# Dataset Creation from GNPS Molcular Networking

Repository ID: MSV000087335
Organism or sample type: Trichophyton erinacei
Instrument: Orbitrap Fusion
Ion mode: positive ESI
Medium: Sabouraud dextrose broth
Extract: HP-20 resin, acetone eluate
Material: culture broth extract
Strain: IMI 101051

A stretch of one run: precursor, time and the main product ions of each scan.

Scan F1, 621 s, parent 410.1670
• 282.1071/154
• 339.1660/249
• 350.0760/123
• 363.2041/253
• 364.1320/174
• 365.0340/157
• 365.9770/150
• 374.0990/952
• 380.2131/282
• 381.2401/215
• 382.1271/442
• 391.1911/484
• 392.2191/1000
• 393.1841/232

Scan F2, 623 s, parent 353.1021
• 210.1201/214
• 227.0600/74
• 228.1230/190
• 241.1090/69
• 255.1691/151
• 256.0921/41
• 257.1451/41
• 269.1421/175
• 279.0991/179
• 307.1570/1000
• 308.0540/134
• 325.1731/188
• 335.1140/606
• 336.0300/107

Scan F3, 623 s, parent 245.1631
• 70.0330/130
• 120.1151/1000
• 121.1520/62
• 131.1101/16
• 189.1141/16
• 200.1541/31
• 201.1580/25
• 217.1311/558
• 218.1091/69
• 228.2370/24

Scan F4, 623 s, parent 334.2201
• 107.0701/223
• 148.0861/42
• 175.1191/1000
• 176.1171/176
• 177.0961/642
• 178.0301/97
• 203.1301/38
• 210.0531/41
• 221.1611/138
• 288.2180/617
• 289.1421/171
• 306.1631/41
• 307.1311/203
• 317.2690/39

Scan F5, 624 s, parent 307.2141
• 209.0390/47
• 210.1421/1000
• 211.1121/177
• 238.0581/471
• 238.9531/79
• 249.1200/393
• 251.1101/55
• 259.1280/55
• 261.1811/80
• 263.1461/54
• 279.1580/493
• 280.1091/176
• 289.1150/186
• 291.1291/229

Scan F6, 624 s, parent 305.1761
• 112.0610/261
• 146.1061/432
• 158.1800/144
• 191.1361/632
• 192.1681/539
• 205.1491/124
• 210.0860/155
• 211.0901/187
• 230.2071/126
• 249.2581/163
• 259.1591/1000
• 260.2081/273
• 277.0301/212
• 287.0800/192

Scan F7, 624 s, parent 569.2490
• 171.0921/58
• 173.0651/55
• 284.2370/41
• 285.1651/38
• 286.1301/1000
• 287.1441/174
• 397.1451/44
• 398.2201/14
• 399.2111/69
• 400.1381/20
• 454.3051/164
• 455.2220/24
• 550.2781/27
• 551.2980/24

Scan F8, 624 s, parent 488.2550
• 171.0320/19
• 188.0841/88
• 284.2370/62
• 341.1790/20
• 347.9971/11
• 375.1041/113
• 386.2510/18
• 403.0691/12
• 443.1930/16
• 459.4701/22
• 460.2200/1000
• 461.3011/133
• 462.2511/11
• 470.1601/50

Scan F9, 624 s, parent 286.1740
• 115.1461/79
• 116.1261/743
• 117.0640/44
• 143.0320/164
• 171.0821/1000
• 171.9510/125
• 173.1390/311
• 173.9770/26
• 188.1230/12
• 189.0940/81
• 259.0830/10
• 268.0640/54

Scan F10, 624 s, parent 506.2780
• 171.1491/32
• 233.0791/38
• 261.2230/67
• 290.1181/19
• 318.1441/466
• 319.1641/66
• 336.1691/92
• 403.2001/503
• 404.2191/144
• 431.2151/1000
• 432.2470/198
• 433.1511/16
• 488.2421/35
• 489.2701/21

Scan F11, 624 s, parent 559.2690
• 317.9241/68
• 335.0921/51
• 403.0910/78
• 431.1430/65
• 432.1781/50
• 446.2160/149
• 447.0320/46
• 488.2220/74
• 514.1960/123
• 515.2631/74
• 531.3420/1000
• 532.2570/320
• 541.2510/345
• 542.2241/85

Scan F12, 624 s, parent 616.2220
• 504.0100/160
• 549.2120/173
• 557.1250/204
• 570.3201/123
• 571.2200/235
• 572.1561/157
• 579.1091/223
• 580.3660/221
• 581.2650/315
• 587.2451/371
• 588.1770/124
• 597.2010/1000
• 598.2371/994
• 599.2730/731

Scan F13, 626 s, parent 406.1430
• 229.0141/20
• 272.1451/23
• 317.0881/142
• 335.1481/284
• 336.2031/1000
• 337.1811/122
• 359.1771/19
• 360.1261/93
• 361.1060/26
• 363.1870/31
• 377.1471/24
• 387.1251/25
• 388.1141/68
• 389.0161/20

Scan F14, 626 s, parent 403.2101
• 194.1681/806
• 245.2190/145
• 290.1471/1000
• 325.0901/141
• 339.1580/208
• 355.0760/764
• 357.1571/533
• 358.0881/235
• 359.1171/346
• 373.1521/405
• 375.1560/255
• 376.1201/296
• 385.0790/747
• 386.2470/465

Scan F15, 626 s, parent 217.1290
• 70.0651/238
• 99.0341/14
• 120.0981/169
• 148.0701/16
• 172.1191/1000
• 173.0841/33
• 189.0761/196
• 189.9961/19
• 199.1461/23

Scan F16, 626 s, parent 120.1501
• 78.9880/28
• 91.0990/110
• 93.0771/1000
• 94.1221/89
• 101.0010/23
• 103.0870/661
• 104.0301/95
• 115.0860/14

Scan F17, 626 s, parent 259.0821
• 161.0741/21
• 188.0781/905
• 189.0311/105
• 190.1831/15
• 214.0630/521
• 215.0391/104
• 216.0881/1000
• 217.0431/135
• 231.0670/24
• 232.0560/86
• 241.1371/13
• 242.0420/318
• 243.0201/49

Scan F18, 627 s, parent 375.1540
• 259.1060/1000
• 260.1400/231
• 261.1460/119
• 296.1251/98
• 297.1331/114
• 304.1331/109
• 313.0691/89
• 332.1771/969
• 333.1341/204
• 339.0731/96
• 346.1651/110
• 347.1941/125
• 357.0620/452
• 358.0560/159

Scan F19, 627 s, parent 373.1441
• 257.0970/109
• 259.0461/115
• 317.1790/116
• 325.2610/144
• 327.1300/257
• 328.1141/177
• 329.1991/165
• 330.1190/266
• 331.9980/114
• 343.1291/159
• 345.0691/397
• 346.1710/269
• 355.0961/1000
• 356.1290/286

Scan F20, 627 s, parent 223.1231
• 139.1371/38
• 166.0931/194
• 167.0371/1000
• 168.0500/144
• 176.1431/41
• 185.0920/133
• 194.1581/96
• 195.0551/355
• 196.0541/75
• 204.1470/40
• 205.0591/115
• 205.9981/189
• 218.0451/62
• 219.1111/75

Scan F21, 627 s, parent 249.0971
• 167.0501/201
• 187.9820/105
• 193.0821/294
• 195.0471/113
• 204.1041/141
• 206.1231/326
• 207.1151/365
• 220.0831/214
• 221.1001/1000
• 222.0400/364
• 223.0490/102
• 230.1221/156
• 231.0700/145
• 232.1051/149

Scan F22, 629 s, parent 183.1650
• 70.0751/50
• 86.0251/33
• 126.1491/14
• 127.1051/137
• 155.1751/1000
• 156.1481/102

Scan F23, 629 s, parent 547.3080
• 177.1131/669
• 221.1311/568
• 265.1681/448
• 309.2050/546
• 353.2401/549
• 371.1811/185
• 397.2241/195
• 415.2471/266
• 441.1781/217
• 459.2310/649
• 503.2810/1000
• 504.1971/162
• 528.2621/223
• 529.2261/446

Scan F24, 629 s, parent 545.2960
• 430.1431/233
• 471.1551/188
• 480.1780/182
• 500.3401/408
• 501.3061/252
• 508.5771/181
• 510.2261/263
• 516.3091/189
• 517.2181/389
• 518.2111/260
• 526.2521/408
• 527.2321/828
• 528.2300/1000
• 529.2681/181

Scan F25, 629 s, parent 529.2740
• 353.3710/123
• 370.2350/105
• 375.1070/131
• 397.0611/156
• 401.9460/100
• 416.9271/144
• 453.9960/209
• 481.0950/254
• 485.2490/239
• 500.2050/438
• 501.1380/124
• 510.1140/378
• 511.1451/1000
• 512.2000/426

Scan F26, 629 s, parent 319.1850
• 153.0700/127
• 164.1081/222
• 166.1161/178
• 167.0751/52
• 181.0800/188
• 194.1581/1000
• 195.0910/119
• 209.1281/240
• 222.1421/120
• 235.1431/451
• 236.0891/60
• 263.0381/72
• 291.1821/414
• 292.0851/91

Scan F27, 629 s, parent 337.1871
• 116.0581/58
• 194.1311/204
• 221.1761/135
• 222.1141/70
• 224.0881/72
• 289.1591/155
• 290.1641/71
• 292.1161/73
• 308.2121/87
• 309.2001/1000
• 310.1570/105
• 318.1380/71
• 319.1891/308
• 320.1611/72

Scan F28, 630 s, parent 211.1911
• 68.9961/33
• 69.9901/377
• 86.1171/717
• 127.1230/28
• 138.1711/122
• 156.1741/29
• 164.1400/22
• 166.1421/77
• 167.1961/22
• 183.2111/1000
• 184.1490/91
• 193.0591/28
• 194.1901/210
• 195.1511/26

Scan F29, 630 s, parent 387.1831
• 243.1250/427
• 244.0980/111
• 253.2050/192
• 255.1771/114
• 331.1100/489
• 339.1611/151
• 341.1760/171
• 342.1400/144
• 343.1271/103
• 351.1060/582
• 359.1511/912
• 360.1570/499
• 369.1721/1000
• 370.1771/527

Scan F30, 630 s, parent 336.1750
• 175.0681/539
• 201.0981/141
• 218.0671/67
• 219.0801/1000
• 220.1090/190
• 232.1220/160
• 245.1211/81
• 275.1431/91
• 291.1320/216
• 305.1571/853
• 306.2100/236
• 317.1381/215
• 318.1360/113
• 321.1721/303

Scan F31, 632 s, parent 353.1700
• 210.1490/311
• 228.1271/373
• 241.0841/111
• 255.1471/158
• 257.1631/842
• 258.1991/140
• 269.0891/242
• 279.0781/195
• 285.0670/243
• 307.2151/1000
• 308.1620/237
• 325.1741/369
• 335.1390/809
• 336.1360/121

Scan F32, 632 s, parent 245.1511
• 70.0180/115
• 98.0321/14
• 120.0881/1000
• 121.1191/74
• 130.9081/19
• 162.0811/12
• 189.1001/17
• 199.0691/12
• 200.0341/29
• 217.1711/575
• 218.1971/61
• 227.2000/13
• 228.0481/28
• 243.2070/18

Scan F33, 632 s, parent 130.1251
• 73.0340/71
• 82.9751/72
• 83.9961/1000
• 104.1130/81
• 116.0250/89
• 117.1170/61
• 125.0590/165

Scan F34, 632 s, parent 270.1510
• 106.0911/18
• 118.0761/14
• 125.1011/37
• 132.1131/235
• 133.0281/14
• 139.1001/39
• 142.0531/17
• 153.0581/56
• 159.0590/82
• 225.1291/579
• 226.1021/70
• 252.1611/328
• 253.0920/1000
• 254.0191/139

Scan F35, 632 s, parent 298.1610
• 130.0901/710
• 132.1150/21
• 187.0641/74
• 215.0931/51
• 225.1931/74
• 235.1181/57
• 237.1210/48
• 252.1291/236
• 253.0631/58
• 269.1981/34
• 270.1400/493
• 271.1441/17
• 280.0851/1000
• 280.8860/91

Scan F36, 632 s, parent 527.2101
• 380.1111/111
• 381.1411/134
• 408.1660/226
• 437.1750/113
• 480.2201/131
• 481.2440/118
• 482.1581/252
• 491.3061/164
• 492.1391/112
• 499.2210/757
• 500.2220/213
• 508.2631/335
• 509.2111/1000
• 510.1711/538

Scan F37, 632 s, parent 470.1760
• 243.1620/21
• 373.2031/83
• 385.0670/34
• 397.2081/53
• 398.3911/55
• 399.1530/1000
• 400.1301/161
• 413.0570/28
• 424.9671/21
• 441.3451/43
• 442.1650/630
• 443.1700/224
• 452.1391/245
• 453.0540/39

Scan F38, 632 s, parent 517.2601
• 270.0410/149
• 271.0570/146
• 287.1330/327
• 399.1430/108
• 402.2960/139
• 442.1911/130
• 443.0410/345
• 446.2561/99
• 472.2401/157
• 474.2551/139
• 486.2800/89
• 499.2150/273
• 500.1801/1000
• 501.0881/117

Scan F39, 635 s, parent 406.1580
• 201.1190/14
• 229.1351/27
• 272.0461/19
• 317.1311/94
• 318.0660/18
• 335.1790/173
• 336.1990/1000
• 337.1960/135
• 360.0930/59
• 361.1701/11
• 363.1720/14
• 379.1610/12
• 387.2321/21
• 388.1511/53

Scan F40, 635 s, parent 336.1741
• 175.0531/450
• 188.1101/67
• 201.0711/289
• 202.1640/52
• 218.0060/43
• 219.1250/1000
• 232.0510/77
• 244.9210/53
• 275.1650/125
• 291.1110/290
• 292.0410/86
• 305.2281/610
• 306.2131/63
• 321.0771/221

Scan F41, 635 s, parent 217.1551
• 69.9961/259
• 99.0551/22
• 120.0401/211
• 121.1301/11
• 148.0220/19
• 172.1580/1000
• 173.1210/130
• 189.1250/201
• 190.1251/32
• 199.1921/18

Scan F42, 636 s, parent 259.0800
• 160.9781/28
• 181.1071/18
• 188.1161/878
• 189.0731/97
• 190.0830/26
• 214.0761/523
• 215.0311/90
• 216.0161/1000
• 217.0591/186
• 230.1051/17
• 231.1090/52
• 232.0850/77
• 242.0810/327
• 243.0401/52

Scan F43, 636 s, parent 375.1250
• 259.1431/627
• 327.0650/319
• 328.1081/251
• 329.2061/200
• 330.1461/228
• 332.1270/786
• 333.0800/193
• 344.0741/264
• 346.1140/410
• 347.1581/875
• 348.0491/225
• 356.1011/441
• 357.1060/1000
• 358.1090/515

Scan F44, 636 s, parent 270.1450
• 118.0120/23
• 124.9040/19
• 132.0761/311
• 139.0391/25
• 142.0051/23
• 157.9420/14
• 159.0290/67
• 171.0760/29
• 225.1221/852
• 226.0190/66
• 251.2601/32
• 252.2221/428
• 253.0990/1000
• 254.0221/211

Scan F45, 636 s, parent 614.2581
• 497.1760/160
• 500.2801/123
• 558.2770/104
• 560.2530/148
• 569.3420/152
• 570.1330/162
• 577.2030/266
• 578.1960/154
• 579.2640/137
• 585.2241/234
• 586.4681/362
• 595.1620/922
• 596.2050/1000
• 597.2661/349

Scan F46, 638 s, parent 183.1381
• 70.0721/50
• 86.1041/37
• 110.0030/12
• 127.0951/172
• 138.0960/832
• 139.0701/34
• 155.1401/1000
• 156.0791/49

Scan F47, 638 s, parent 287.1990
• 100.1361/45
• 128.1321/1000
• 129.1251/35
• 174.1381/164
• 223.1571/63
• 241.1681/601
• 242.1931/41
• 251.0941/23
• 269.1190/489
• 270.1151/36

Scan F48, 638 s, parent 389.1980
• 258.1100/116
• 260.1341/62
• 286.1311/109
• 314.1400/120
• 323.2381/255
• 325.2601/88
• 343.1451/102
• 344.1230/74
• 353.1241/72
• 361.1261/78
• 362.1411/75
• 370.3231/70
• 371.1891/1000
• 372.1950/208

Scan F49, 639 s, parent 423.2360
• 230.1631/394
• 279.0591/77
• 310.0250/82
• 357.1871/294
• 376.1310/129
• 377.1271/183
• 378.0970/124
• 380.2361/108
• 387.2050/107
• 394.1111/129
• 395.2050/320
• 396.1581/126
• 405.2340/1000
• 406.1641/404

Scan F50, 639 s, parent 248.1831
• 88.0481/963
• 98.1320/33
• 117.0721/25
• 134.0421/45
• 144.0971/1000
• 145.0990/78
• 162.0021/97
• 183.9611/24
• 202.0391/36
• 212.1240/24
• 218.1040/32
• 219.1300/23
• 230.1391/799
• 231.1010/119

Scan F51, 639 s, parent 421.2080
• 306.1180/190
• 307.1271/284
• 308.1691/201
• 375.2131/406
• 376.1590/364
• 377.1300/197
• 378.1040/190
• 379.0110/270
• 391.1850/200
• 392.3791/206
• 393.1741/1000
• 394.1481/856
• 403.1701/965
• 404.1360/871

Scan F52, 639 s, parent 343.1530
• 200.1311/143
• 227.1561/99
• 228.0681/94
• 251.0911/105
• 270.1251/200
• 272.0930/84
• 279.1190/91
• 296.1371/119
• 297.1081/397
• 314.1850/228
• 315.2141/584
• 316.1280/97
• 324.1381/196
• 325.1081/1000

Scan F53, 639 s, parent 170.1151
• 95.0120/18
• 115.0311/129
• 117.8960/11
• 124.1141/16
• 142.0451/1000
• 143.0251/102
• 152.9980/15
• 155.9001/12
• 163.1380/11
• 165.9590/57

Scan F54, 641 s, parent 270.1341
• 106.0500/20
• 118.1151/33
• 125.1131/27
• 132.0920/166
• 133.1121/25
• 139.0300/39
• 153.0100/40
• 159.0961/65
• 225.1001/544
• 226.0591/107
• 241.1620/23
• 252.1031/401
• 253.1231/1000
• 254.0661/199

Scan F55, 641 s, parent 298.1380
• 130.0891/592
• 168.0300/41
• 187.0810/76
• 215.1571/48
• 225.1411/52
• 235.0970/133
• 237.0711/53
• 252.1141/207
• 253.0690/82
• 269.1641/68
• 270.1230/532
• 271.0871/52
• 280.1041/1000
• 280.9420/108

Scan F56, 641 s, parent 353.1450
• 210.1201/227
• 228.0961/268
• 241.2071/104
• 243.1060/81
• 255.1300/119
• 256.1111/87
• 257.0831/130
• 269.1790/234
• 279.1620/139
• 307.1350/1000
• 308.1201/215
• 325.1121/318
• 335.1960/661
• 336.2151/145

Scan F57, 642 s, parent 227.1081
• 98.0641/14
• 130.0361/23
• 182.1491/48
• 183.0521/143
• 185.1080/747
• 186.0681/150
• 198.2131/17
• 199.0630/28
• 200.0921/22
• 201.0610/30
• 209.1430/1000
• 210.0861/145
• 210.9561/12
• 221.9891/21

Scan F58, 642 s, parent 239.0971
• 183.1111/1000
• 184.1101/230
• 192.1411/60
• 194.1181/219
• 196.0671/37
• 201.0681/191
• 210.0731/64
• 211.1000/356
• 212.0801/111
• 220.1151/33
• 221.0711/105
• 222.0761/130
• 223.1741/29
• 229.1741/31

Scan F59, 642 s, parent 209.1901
• 122.0871/133
• 123.0891/141
• 148.1141/128
• 149.0740/465
• 152.0671/113
• 153.1181/175
• 161.0351/117
• 164.1301/167
• 166.1620/94
• 173.0520/94
• 181.0630/190
• 190.1521/94
• 191.1230/1000
• 192.0050/103

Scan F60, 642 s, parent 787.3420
• 447.1501/68
• 460.2191/56
• 488.2721/69
• 599.3310/50
• 617.1421/81
• 656.2610/98
• 674.2710/139
• 675.2480/58
• 741.2861/44
• 742.4221/43
• 759.3391/518
• 760.3391/143
• 769.3130/1000
• 770.2801/296
